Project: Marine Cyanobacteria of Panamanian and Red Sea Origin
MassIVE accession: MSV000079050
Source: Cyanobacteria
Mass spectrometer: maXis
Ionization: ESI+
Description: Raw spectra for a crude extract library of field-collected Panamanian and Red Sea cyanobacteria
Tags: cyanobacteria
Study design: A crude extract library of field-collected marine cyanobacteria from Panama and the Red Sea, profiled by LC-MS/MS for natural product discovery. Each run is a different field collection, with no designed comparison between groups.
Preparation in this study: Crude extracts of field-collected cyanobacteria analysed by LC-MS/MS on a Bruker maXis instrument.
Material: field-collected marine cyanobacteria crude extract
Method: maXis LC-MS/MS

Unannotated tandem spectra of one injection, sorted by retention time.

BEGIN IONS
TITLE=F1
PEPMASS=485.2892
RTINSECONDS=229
135.0816 227
163.0688 168
171.0356 223
213.1612 208
233.1355 168
271.1256 200
315.1623 251
319.2407 403
337.2518 729
338.2560 153
355.1960 294
412.2856 533
413.2775 215
430.2965 431
431.2958 223
449.3083 153
466.3164 999
467.3225 149
483.2399 184
485.2865 172
END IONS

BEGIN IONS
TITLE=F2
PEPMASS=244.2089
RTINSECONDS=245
85.9735 83
91.0608 60
119.0902 61
144.9857 85
160.1124 81
172.1119 132
174.0608 85
200.1385 120
203.1060 87
204.1047 55
214.1562 64
223.1551 87
242.1898 157
244.2067 999
END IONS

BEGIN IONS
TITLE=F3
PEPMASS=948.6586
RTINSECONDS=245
337.2489 97
412.2828 325
413.2857 140
430.2934 343
431.2914 55
448.3087 76
466.3154 178
466.3806 106
467.3157 93
483.3394 97
484.3479 46
488.2993 999
489.3014 176
504.2674 117
505.2650 66
506.2728 56
522.2638 76
931.6174 85
932.6220 53
934.6199 46
948.6531 135
END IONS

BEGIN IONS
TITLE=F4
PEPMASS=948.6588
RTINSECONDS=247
213.1596 50
239.1788 72
337.2531 50
337.2618 81
412.2837 250
413.2897 92
414.2872 75
430.2977 202
431.2989 173
448.2974 224
449.3124 62
466.3167 122
466.3820 42
483.3455 89
488.2962 999
489.3017 230
504.2613 176
505.2692 48
506.2649 49
718.4496 97
718.8269 52
719.4473 49
758.4102 67
931.6294 176
932.6339 76
933.6346 78
948.6480 95
END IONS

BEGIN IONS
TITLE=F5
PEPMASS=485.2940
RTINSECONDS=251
147.1167 70
158.0825 138
159.1154 97
175.1514 58
199.1420 59
209.1343 154
213.1634 153
223.1497 55
225.1627 55
227.1417 74
227.1789 98
228.1432 55
239.1797 70
241.1938 69
253.1936 79
255.1731 80
265.1877 57
278.1874 56
319.2417 224
320.2439 82
337.2521 404
338.2543 182
412.2831 773
413.2757 313
414.2867 103
430.2931 624
431.3004 120
448.3055 235
449.3078 99
466.3156 548
467.3197 179
468.3180 66
470.2861 294
471.2876 80
476.7780 56
485.2895 999
END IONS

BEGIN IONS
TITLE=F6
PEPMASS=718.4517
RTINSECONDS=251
213.1636 74
227.1790 42
228.1410 39
229.1573 45
253.1945 57
254.1796 39
255.1698 60
309.3461 40
319.2417 111
320.2313 49
330.2016 45
337.2504 266
338.2550 85
371.2392 56
412.2843 595
413.2857 158
414.2907 55
430.2946 294
431.3029 52
448.3066 255
449.3076 76
466.3151 664
467.3198 203
468.3246 42
474.2690 38
485.2891 76
485.7932 71
488.2923 97
489.2991 108
504.2631 999
505.2664 272
506.2692 77
509.2538 46
522.2730 128
523.2654 51
718.4424 465
END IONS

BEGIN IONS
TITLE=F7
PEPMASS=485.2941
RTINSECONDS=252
157.0993 76
158.0821 125
163.1135 60
177.1258 65
181.0996 60
195.1174 74
211.1493 82
213.1687 111
214.1712 67
215.1835 63
225.1648 85
227.1428 253
241.1971 93
243.1742 85
287.1151 62
318.2048 81
319.2395 128
337.2550 313
338.2562 87
412.2852 999
413.2772 202
414.2652 61
414.2921 77
430.2956 490
431.2988 153
448.3102 374
449.3083 67
466.3131 411
467.3196 291
468.2370 61
470.2885 259
471.2848 66
476.7830 106
477.2863 67
483.2278 67
485.2920 743
END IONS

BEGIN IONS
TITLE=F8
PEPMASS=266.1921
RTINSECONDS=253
68.0271 91
115.0600 81
179.0768 85
207.1339 55
209.1176 68
210.1363 89
221.1126 69
222.1264 123
233.2068 83
234.1282 91
235.1380 79
238.1570 53
246.1340 76
250.1573 101
264.0855 68
264.1356 99
264.1735 276
266.1887 999
END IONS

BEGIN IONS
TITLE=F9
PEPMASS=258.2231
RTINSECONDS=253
157.0813 65
162.1237 49
200.1432 46
213.1621 55
216.1172 77
227.1520 46
229.1818 53
245.1125 113
256.1125 96
256.1507 61
256.2058 763
256.2591 64
258.2223 999
END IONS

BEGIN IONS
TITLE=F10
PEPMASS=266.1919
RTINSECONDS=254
119.0840 97
131.0874 84
132.9681 60
157.0870 89
181.0876 43
189.0893 60
196.1056 42
210.1269 54
222.1289 78
224.1432 47
234.1431 96
236.1432 74
237.1139 43
238.1566 121
239.1673 130
245.0897 63
249.1452 40
250.1537 42
250.1746 104
251.1606 45
251.2050 90
264.0973 47
264.1314 42
264.1741 320
266.1893 999
END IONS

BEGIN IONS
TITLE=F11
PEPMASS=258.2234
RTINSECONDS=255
170.8122 94
186.1255 91
187.1281 131
198.1350 80
201.1478 55
212.1442 55
214.1602 62
228.1702 91
244.0540 90
256.1187 72
256.2060 645
258.2209 999
END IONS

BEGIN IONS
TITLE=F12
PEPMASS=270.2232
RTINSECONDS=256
109.0994 29
116.9903 47
122.9542 41
166.0774 30
180.0414 43
184.1037 27
198.1303 50
203.0784 41
210.1253 74
212.1414 28
213.0958 41
224.1430 28
225.1539 90
227.1703 34
238.1636 27
240.1708 29
241.1001 54
253.1726 52
255.1637 44
268.1111 72
268.1516 28
268.2045 187
270.2214 999
END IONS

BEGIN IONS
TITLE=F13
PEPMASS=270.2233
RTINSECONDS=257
111.0416 30
119.0883 48
131.0861 33
134.0995 44
135.0415 45
165.1289 50
171.1047 57
184.1104 34
185.1264 30
186.1228 56
199.1338 43
210.1290 33
224.1448 68
226.0664 36
226.1547 56
228.1738 36
233.1928 35
239.1743 63
241.0909 101
252.1699 56
268.1105 57
268.2033 195
270.2224 999
END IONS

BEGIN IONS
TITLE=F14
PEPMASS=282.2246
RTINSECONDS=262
128.1192 79
141.0993 87
152.1756 82
207.1382 58
208.1402 78
209.1240 51
211.1638 79
214.1537 51
222.1155 61
225.1483 85
226.1361 90
237.1564 97
242.2275 86
250.1596 101
251.1473 78
257.1082 57
260.1453 131
263.1048 67
265.1945 77
266.1910 54
269.1500 74
280.1176 59
280.2074 699
282.2213 999
END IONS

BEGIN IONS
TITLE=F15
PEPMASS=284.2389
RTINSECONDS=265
122.0605 70
122.1309 74
124.9915 74
135.1142 73
154.0608 89
186.1311 73
211.1452 51
227.0864 61
253.0946 53
255.0813 51
266.1870 61
267.1958 61
282.1330 102
282.2220 999
284.2368 819
END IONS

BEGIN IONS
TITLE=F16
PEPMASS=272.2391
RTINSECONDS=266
87.0410 49
125.8579 55
133.0964 44
140.9775 44
158.0954 47
172.1118 80
174.1253 33
176.1559 54
184.1117 40
185.1175 38
187.0711 51
198.1109 57
200.1499 34
211.9131 53
212.1480 44
214.1522 34
216.1743 42
226.1673 48
228.1696 50
229.1780 36
239.1761 50
240.1781 52
241.1684 33
242.1954 104
243.1985 58
245.1299 46
253.1106 54
255.2029 41
257.2142 36
258.2280 33
270.1368 107
270.2203 599
270.3242 42
272.2377 999
END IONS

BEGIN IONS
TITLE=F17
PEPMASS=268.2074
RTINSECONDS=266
99.0714 80
131.0833 73
156.0827 69
171.1001 68
180.0896 78
180.9527 76
185.1243 62
195.1033 74
196.1116 137
207.1095 52
210.1253 53
211.1404 97
212.1419 106
222.1335 86
224.1415 69
225.1519 68
236.1403 60
237.1492 73
239.1561 50
240.1767 77
249.1019 53
253.1869 60
254.1855 56
266.1926 599
268.2050 999
END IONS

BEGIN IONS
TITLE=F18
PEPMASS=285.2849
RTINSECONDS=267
122.0540 300
147.1251 315
172.8457 305
215.0922 331
240.1675 305
240.2364 542
241.0859 226
242.1874 426
250.0811 315
269.2142 310
283.1342 294
283.2233 999
END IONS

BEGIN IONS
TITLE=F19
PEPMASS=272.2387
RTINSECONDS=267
134.0955 28
148.8307 38
158.0974 51
159.1084 42
161.1182 27
169.9945 37
173.1189 29
186.1240 61
188.1422 26
189.1508 24
200.1416 47
201.1469 27
213.1467 51
214.1607 36
215.1637 31
216.1770 55
226.1662 63
229.1807 54
233.1279 48
240.1735 30
241.0852 37
242.2060 30
249.9239 41
252.1754 34
254.1103 47
254.1889 42
257.2008 31
259.1345 37
270.1296 30
270.2198 414
272.2370 999
END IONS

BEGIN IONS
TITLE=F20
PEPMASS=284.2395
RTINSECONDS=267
149.8880 60
173.0419 49
187.0357 50
193.8225 50
211.1226 38
224.1429 55
240.1710 33
240.2319 91
241.1850 39
254.1801 71
255.1089 44
266.1902 65
282.1324 49
282.2212 445
282.2560 86
284.2369 999
END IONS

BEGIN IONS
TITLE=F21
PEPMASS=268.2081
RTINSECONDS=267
102.0389 71
109.0606 71
143.0860 70
159.1164 56
163.1086 77
185.1150 128
188.0080 70
199.1397 56
210.1272 80
224.1404 82
225.1450 55
226.1602 119
238.0885 72
238.1538 56
240.1720 49
250.1126 74
251.1075 114
251.1336 70
252.1784 53
266.1418 99
266.1944 367
268.2053 999
END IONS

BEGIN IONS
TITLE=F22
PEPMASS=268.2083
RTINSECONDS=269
119.0883 69
170.1266 72
172.1130 60
180.0905 63
182.0984 91
185.1209 98
196.1175 82
210.1300 169
211.1300 86
222.9977 65
224.1450 85
225.1471 188
239.1659 65
241.0896 79
255.1922 63
266.1471 45
266.1908 206
268.2055 999
END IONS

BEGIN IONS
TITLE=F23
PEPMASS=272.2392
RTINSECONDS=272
97.9561 47
134.1013 36
146.0999 36
147.1057 43
160.1072 30
161.1272 63
171.1034 30
172.1117 69
175.1273 32
177.0635 56
191.0717 56
191.0910 47
196.1224 34
199.1386 32
200.1418 99
201.1537 32
214.1584 38
215.1724 41
217.0893 36
228.1742 68
231.1873 36
242.1896 32
246.0808 44
247.0802 43
257.2156 39
270.1223 36
270.2217 399
272.2381 999
END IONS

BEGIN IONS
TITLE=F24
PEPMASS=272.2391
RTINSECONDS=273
93.9200 41
97.9681 27
145.0873 40
149.0611 36
156.0875 29
158.0981 38
161.1200 60
172.1121 107
184.1097 27
186.1364 36
187.1360 24
188.0433 38
196.0883 37
199.1369 51
200.1376 28
203.1776 57
214.1550 58
216.1721 24
227.0886 25
227.1615 54
228.1776 49
229.1768 28
230.1896 63
240.1757 49
242.1853 46
243.1976 24
244.1147 27
256.1956 46
259.1471 41
266.3292 39
270.1237 40
270.1667 24
270.2185 252
272.2383 999
END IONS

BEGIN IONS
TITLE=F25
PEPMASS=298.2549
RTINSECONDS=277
93.0720 36
131.0875 32
158.0982 50
162.9917 42
174.0702 24
190.1560 26
221.1278 38
257.2443 28
265.0228 24
279.2253 25
280.2020 54
296.1197 42
296.1481 34
296.2379 510
296.2981 32
298.2526 999
END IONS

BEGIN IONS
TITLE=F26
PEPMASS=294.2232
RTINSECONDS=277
147.0189 80
190.1574 76
224.1419 58
250.1579 50
257.0703 79
265.1797 126
276.1735 59
276.2060 105
277.1700 64
279.1978 65
292.1241 58
292.2079 236
294.2221 999
END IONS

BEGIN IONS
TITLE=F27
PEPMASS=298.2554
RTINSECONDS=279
120.0862 48
131.0820 56
135.1161 56
137.0580 51
142.0696 55
146.1040 62
153.0256 53
161.0879 53
168.0887 40
187.1392 43
224.0772 61
224.1387 41
227.0663 41
227.1650 57
233.1018 43
252.1800 55
253.0887 38
254.1081 41
254.1894 85
258.1407 47
267.1901 57
268.1170 39
268.2047 41
269.1134 37
280.2090 39
283.2277 59
296.1541 41
296.2385 716
298.2540 999
END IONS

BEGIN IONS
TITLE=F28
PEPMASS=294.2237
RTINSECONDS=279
99.0813 83
123.0800 141
135.1164 84
163.1142 70
182.1022 60
222.1282 60
235.1344 74
236.1429 111
250.1544 63
251.9368 87
256.0700 83
264.1798 94
273.1133 63
276.1731 76
278.2280 86
279.1931 66
292.1214 80
292.1729 68
292.2037 355
294.2209 999
END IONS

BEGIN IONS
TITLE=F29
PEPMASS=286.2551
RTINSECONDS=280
131.0852 60
156.0816 60
161.1260 66
194.9899 66
216.1318 64
226.1616 40
228.1663 46
261.0876 41
268.2049 72
269.1149 78
284.1491 194
284.2365 999
286.2531 907
END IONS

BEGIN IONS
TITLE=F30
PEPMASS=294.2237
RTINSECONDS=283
101.0268 94
117.0698 85
125.9806 88
205.1212 128
211.1304 52
224.1419 100
233.1154 55
234.1247 91
237.1043 63
250.1593 58
251.1633 59
252.1717 54
263.1712 61
265.1867 77
279.2022 52
292.1053 73
292.2062 202
294.2205 999
END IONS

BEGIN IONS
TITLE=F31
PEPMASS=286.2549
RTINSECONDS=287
131.0851 72
146.1087 73
207.2173 81
214.1582 106
215.1708 125
225.1461 64
228.1726 75
242.1883 70
254.0784 74
254.1820 49
256.2052 52
284.1506 96
284.2353 509
286.2537 999
END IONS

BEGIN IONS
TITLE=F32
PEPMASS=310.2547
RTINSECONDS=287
120.0844 85
121.1043 84
170.1076 69
177.0719 69
200.1428 60
205.0849 65
221.1218 80
261.1466 66
274.0966 80
276.1836 135
293.2113 55
294.1776 69
308.2359 372
310.2539 999
END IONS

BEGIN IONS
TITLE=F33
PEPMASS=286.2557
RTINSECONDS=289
173.1134 49
187.1298 79
209.1051 75
213.1490 53
214.1617 49
225.1465 56
271.2290 53
284.2357 441
286.2518 999
END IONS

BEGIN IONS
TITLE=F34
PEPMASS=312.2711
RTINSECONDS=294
119.0863 75
133.1013 68
135.1119 75
137.0596 69
149.0201 70
190.1630 69
241.0900 74
254.1828 55
268.2056 76
292.2102 50
294.1335 50
310.1359 63
310.2531 818
312.2691 999
END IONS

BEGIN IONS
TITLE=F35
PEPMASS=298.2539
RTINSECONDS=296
134.9454 66
147.0802 43
173.1256 66
197.1090 65
198.1225 49
210.1276 43
224.1369 107
225.1583 77
240.1805 54
241.1827 52
255.1035 91
257.2505 45
260.1195 54
280.1931 47
296.2358 330
298.2535 999
END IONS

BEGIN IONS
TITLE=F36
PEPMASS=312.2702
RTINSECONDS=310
98.9823 74
231.1794 71
271.1262 106
298.9004 70
310.0815 74
310.2524 333
312.2672 999
END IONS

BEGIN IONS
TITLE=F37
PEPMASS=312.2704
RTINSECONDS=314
125.0628 69
135.1282 65
137.0678 69
154.9361 74
211.1370 47
221.0784 47
238.1625 90
240.1785 56
253.1446 69
256.2042 95
265.2566 104
276.2780 67
310.1601 61
310.2117 72
310.2498 330
312.2701 999
END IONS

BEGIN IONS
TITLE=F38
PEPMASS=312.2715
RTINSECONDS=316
146.0945 67
165.1303 67
172.1088 109
224.1477 87
225.1472 47
265.1819 66
267.1972 47
268.1991 66
310.2567 250
312.2700 999
END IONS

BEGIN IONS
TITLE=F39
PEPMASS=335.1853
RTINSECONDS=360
139.8149 59
170.1035 59
264.1858 52
281.0384 60
333.1942 79
333.2511 49
335.1825 999
END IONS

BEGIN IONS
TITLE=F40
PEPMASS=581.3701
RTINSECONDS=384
95.0881 48
137.9959 66
142.0730 50
259.0736 88
265.2515 42
278.1379 48
317.2019 100
357.3044 46
359.9048 64
525.2762 76
537.7704 62
579.3432 45
581.3660 999
END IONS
